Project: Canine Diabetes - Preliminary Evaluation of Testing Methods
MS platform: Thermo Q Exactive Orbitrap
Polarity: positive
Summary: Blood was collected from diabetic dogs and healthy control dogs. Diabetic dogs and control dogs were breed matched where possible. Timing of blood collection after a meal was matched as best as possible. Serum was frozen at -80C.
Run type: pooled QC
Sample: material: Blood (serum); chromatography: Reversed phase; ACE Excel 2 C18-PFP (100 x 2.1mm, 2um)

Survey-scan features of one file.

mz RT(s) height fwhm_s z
112.0282 47 2.6e5 1 -
100.0502 47 2.5e5 2 -
181.0324 48 8.9e5 2 -
139.5308 48 4.0e5 2 -
203.1383 48 3.2e5 2 -
88.5207 48 2.7e5 2 -
70.0125 48 2.7e5 1 -
106.0499 48 2.5e5 3 -
119.0831 48 9.7e5 2 -
100.0288 48 3.3e5 3 -
134.0808 48 1.6e6 3 1
113.0319 48 1.1e6 2 -
148.0380 48 4.4e5 2 -
73.0396 48 3.3e5 2 -
128.5214 48 2.6e5 2 -
116.0457 48 7.3e5 2 -
117.0546 48 5.4e5 7 -
127.0752 48 4.8e5 88 -
310.1123 48 4.0e5 3 -
161.0920 48 3.6e5 2 -
143.1064 48 4.6e5 52 -
237.1072 48 4.2e5 1 -
141.0356 48 3.2e5 2 -
241.1288 48 2.5e5 2 -
309.0598 48 2.4e5 2 -
204.0861 49 7.5e5 3 1
229.0702 49 7.2e5 1 2
105.1039 49 6.3e5 2 -
121.0680 49 6.1e5 2 -
114.0549 49 5.6e5 5 -
103.0390 49 4.1e5 5 -
222.0964 49 3.9e5 3 -
203.0312 49 3.3e5 2 -
151.0275 49 3.2e5 3 -
263.0705 49 3.1e5 2 -
147.0359 49 4.2e5 2 -
213.5671 49 3.9e5 2 -
193.0540 49 3.1e5 2 -
99.0552 49 3.0e5 107 -
140.5384 49 1.8e6 3 -
115.0868 49 1.5e6 2 -
81.0334 49 1.1e6 2 1
413.0955 49 9.3e5 2 1
204.5619 49 6.2e5 2 -
143.5431 49 4.3e5 2 -
214.0650 49 3.4e5 2 -
353.1008 49 2.5e5 1 -
254.9707 49 2.5e5 2 -
152.5437 49 2.3e5 2 -
111.0439 49 1.0e6 3 -
192.0347 49 9.9e5 2 2
122.5277 49 9.3e5 3 -
274.0681 49 8.5e5 2 2
162.0756 49 5.3e5 2 -
131.0698 49 4.9e5 5 -
83.0490 49 3.1e5 2 -
258.0941 49 2.4e5 1 -
167.0909 49 2.3e5 2 -
224.1119 49 2.3e5 2 -
249.0273 49 1.5e6 3 -
177.0865 49 1.2e6 2 -
147.0649 49 1.2e6 6 -
134.0442 49 8.5e5 3 -
245.1794 49 6.4e5 2 1
178.0528 49 5.3e5 2 -
191.1021 49 5.2e5 2 -
132.0348 49 4.2e5 5 -
125.0959 49 4.0e5 25 -
176.0661 49 3.0e5 1 -
189.0726 49 2.5e5 2 -
125.0595 49 2.3e5 23 -
182.0476 50 1.7e6 2 -
264.9996 50 9.6e5 3 -
152.0466 50 8.9e5 3 -
155.0281 50 7.6e5 2 -
237.0615 50 4.4e5 1 -
215.0518 50 2.4e5 2 -
102.0549 50 1.3e6 2 -
193.0701 50 5.1e5 3 -
263.0865 50 3.5e5 3 -
259.0749 50 3.2e5 1 -
102.5123 50 2.9e5 2 -
210.0966 50 2.9e5 2 -
133.0493 50 1.5e6 3 -
173.0418 50 5.3e5 3 -
141.0908 50 3.7e5 107 -
244.0787 50 3.2e5 3 -
191.1494 50 3.0e5 1 -
277.0885 50 2.6e5 2 -
130.0618 50 8.3e5 2 -
190.9860 50 2.5e5 1 -
154.0263 51 9.7e5 2 -
384.1431 51 5.4e5 1 -
175.1073 51 4.7e5 3 -
118.9422 51 4.2e5 4 -
177.0407 51 3.2e5 2 -
127.1115 51 2.9e5 23 -
250.1070 51 2.7e5 1 -
79.0178 51 1.9e6 4 -
192.5751 51 9.2e5 1 -
132.1013 51 4.0e5 1 -
160.0342 51 8.7e5 2 -
188.1751 51 8.2e5 2 -
200.0227 51 5.6e5 2 -
112.0501 51 5.0e5 2 -
221.1127 51 3.7e5 2 -
365.1045 51 6.1e5 2 -
171.0509 51 3.1e5 2 -
103.0500 51 2.5e5 6 -
215.9950 51 2.4e5 2 -
246.1439 51 5.9e5 2 -
257.0731 51 3.5e5 1 -
98.5119 51 2.5e5 5 -
150.0217 51 2.5e5 2 -
123.0437 51 2.3e5 5 -
151.0471 51 9.3e5 2 -
102.0336 51 7.9e5 2 -
130.9652 51 4.3e5 14 -
88.0756 52 4.7e5 23 -
124.5251 52 3.5e5 2 -
100.0392 52 3.0e5 7 -
159.0622 52 2.9e5 2 -
219.0969 52 2.7e5 3 -
360.1491 52 2.5e5 2 -
117.5357 52 2.5e5 2 -
161.0917 52 5.6e5 2 -
260.1343 52 3.6e5 1 -
191.1381 52 2.6e5 1 -
143.9966 52 1.8e6 14 1
249.1549 52 9.6e5 2 1
158.9610 52 7.9e5 5 -
167.0125 52 5.3e5 13 -
148.9758 52 4.4e5 5 -
193.1541 52 1.2e6 2 1
278.0797 52 7.4e5 2 1
342.0136 52 4.4e5 6 1
122.0191 52 4.3e5 14 -
113.9640 52 4.2e5 5 -
148.0964 53 1.1e6 2 1
106.0861 53 1.0e6 2 1
239.0630 53 6.1e5 3 -
181.1539 53 3.6e5 1 -
139.9628 53 2.7e5 4 -
207.1446 53 1.1e6 2 1
90.0549 53 8.5e5 2 -
448.1243 53 4.4e5 2 1
128.0705 53 4.2e5 10 -
148.5310 53 2.9e5 3 -
162.0756 53 1.2e6 2 1
276.1182 53 8.6e5 2 1
154.0583 53 7.9e5 3 -
245.1348 53 7.4e5 2 -
533.1294 53 5.7e5 2 1
88.0391 53 4.0e5 3 -
279.1180 54 5.1e5 4 -
207.1696 54 3.7e5 2 -
98.0574 54 3.4e5 2 -
157.5364 54 2.9e5 3 -
102.0337 54 6.7e5 11 -
91.0274 54 4.8e5 13 -
173.1279 54 3.1e5 2 -
131.0814 54 9.3e5 7 -
339.0368 54 7.8e5 3 -
391.0227 54 2.9e5 3 -
213.1226 54 2.4e5 1 -
117.0544 54 5.3e5 11 -
152.0216 54 4.6e5 2 -
128.0759 54 3.1e5 2 -
86.0711 54 3.1e5 1 -
89.0344 54 2.9e5 20 -
430.1138 55 1.0e6 2 1
243.1443 55 3.3e5 2 -
86.0599 55 3.3e5 6 -
90.0912 55 2.9e5 2 -
171.9915 55 2.7e5 5 -
198.0180 55 2.4e5 1 -
191.1020 55 7.9e5 3 -
179.0477 55 3.9e5 2 -
86.0712 55 3.8e5 1 -
459.0676 55 3.8e5 2 1
251.1130 55 3.3e5 2 -
155.1064 55 2.5e5 15 -
139.1115 55 2.5e5 15 -
190.1180 55 9.0e5 3 -
81.5205 55 8.3e5 8 -
292.1130 55 6.3e5 3 -
299.1592 55 5.7e5 2 1
184.0598 55 2.5e5 2 -
344.0122 55 3.2e5 4 -
237.1804 55 2.6e5 2 -
323.2164 55 1.1e6 2 1
184.0936 55 6.1e5 2 -
102.0912 55 3.7e5 14 -
173.0916 56 1.3e6 2 -
406.1563 56 4.6e5 1 -
174.0117 56 4.3e5 6 -
139.0751 56 2.4e5 15 -
163.1095 56 1.2e6 3 -
609.1446 56 3.4e5 2 1
166.5274 56 2.9e5 4 -
